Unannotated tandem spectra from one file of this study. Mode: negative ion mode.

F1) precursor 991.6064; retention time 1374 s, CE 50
strong (>30%): 498.2898
medium (5-30%): 499.2934

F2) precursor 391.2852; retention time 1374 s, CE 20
strong (>30%): 391.2848

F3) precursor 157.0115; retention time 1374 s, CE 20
strong (>30%): 89.0242
medium (5-30%): 57.9753

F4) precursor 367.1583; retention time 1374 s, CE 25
strong (>30%): 367.1581
medium (5-30%): 96.9606

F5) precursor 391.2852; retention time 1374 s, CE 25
strong (>30%): 391.2849

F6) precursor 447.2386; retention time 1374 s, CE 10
strong (>30%): 447.2384
weak (<5%): 242.9427 310.9303 378.9183

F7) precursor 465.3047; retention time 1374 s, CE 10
strong (>30%): 465.3040
weak (<5%): 277.1448

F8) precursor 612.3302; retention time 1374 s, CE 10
strong (>30%): 396.1784 426.1892 553.3117 554.3146
medium (5-30%): 112.9846 171.1015 201.1122 327.2322 328.2355 397.1816 546.2740 552.3088
weak (<5%): 94.9241 367.1153 456.2015

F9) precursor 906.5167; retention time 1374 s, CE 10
strong (>30%): 174.9546 413.1989 906.5163
medium (5-30%): 112.9838 414.2018

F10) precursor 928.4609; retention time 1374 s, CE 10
strong (>30%): 435.1449
medium (5-30%): 367.1577 436.1486

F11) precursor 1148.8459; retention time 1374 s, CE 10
strong (>30%): 742.5379
medium (5-30%): 391.2848 743.5414 1148.8448
weak (<5%): 279.2327

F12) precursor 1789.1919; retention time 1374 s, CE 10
strong (>30%): 538.3144
medium (5-30%): 478.2933 539.3177 802.5599

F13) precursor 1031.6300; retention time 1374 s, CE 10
strong (>30%): 538.3138
medium (5-30%): 478.2929 539.3173

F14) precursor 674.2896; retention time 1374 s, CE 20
strong (>30%): 112.9856
medium (5-30%): 180.9730

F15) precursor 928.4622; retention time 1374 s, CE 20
strong (>30%): 367.1592 435.1465
medium (5-30%): 368.1625 435.2516 436.1502
weak (<5%): 112.9866 116.9296

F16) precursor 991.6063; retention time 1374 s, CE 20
strong (>30%): 498.2897
medium (5-30%): 499.2933

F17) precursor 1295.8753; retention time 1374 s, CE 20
strong (>30%): 478.2933
medium (5-30%): 122.9851 253.2169 279.2328 479.2967 538.3138 742.5379
weak (<5%): 255.2326 743.5426

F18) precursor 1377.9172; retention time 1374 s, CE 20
strong (>30%): 478.2933
medium (5-30%): 391.2846 479.2967
weak (<5%): 253.2171

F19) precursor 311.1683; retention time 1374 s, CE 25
strong (>30%): 311.1682
weak (<5%): 171.1023 293.2117

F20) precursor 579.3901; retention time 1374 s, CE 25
strong (>30%): 263.1286 315.2537
medium (5-30%): 113.0969 152.9956 223.0008 264.1319 281.2483 316.2572
weak (<5%): 121.0290 126.9047 219.1389 283.2641 297.0379 404.2471

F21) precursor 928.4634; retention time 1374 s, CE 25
strong (>30%): 367.1593
medium (5-30%): 368.1626 435.1466
weak (<5%): 152.9972

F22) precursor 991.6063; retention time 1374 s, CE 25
strong (>30%): 498.2898
medium (5-30%): 499.2934

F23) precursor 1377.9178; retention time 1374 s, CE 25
strong (>30%): 478.2935
medium (5-30%): 253.2172 391.2851 479.2966
weak (<5%): 392.2885

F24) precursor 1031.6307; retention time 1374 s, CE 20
strong (>30%): 478.2934
medium (5-30%): 253.2174 479.2969 538.3139
weak (<5%): 122.9855

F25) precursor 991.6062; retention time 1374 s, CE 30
strong (>30%): 498.2897
medium (5-30%): 499.2933

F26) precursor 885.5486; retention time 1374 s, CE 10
strong (>30%): 885.5470
medium (5-30%): 112.9854
weak (<5%): 102.9561 126.9045 128.9587 180.9718

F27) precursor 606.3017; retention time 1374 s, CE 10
strong (>30%): 112.9853
weak (<5%): 606.2994

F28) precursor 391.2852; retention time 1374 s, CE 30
strong (>30%): 391.2849

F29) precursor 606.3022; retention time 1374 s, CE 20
strong (>30%): 112.9857

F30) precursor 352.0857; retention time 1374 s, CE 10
strong (>30%): 352.0855
weak (<5%): 272.1288

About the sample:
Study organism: Homo sapiens
Data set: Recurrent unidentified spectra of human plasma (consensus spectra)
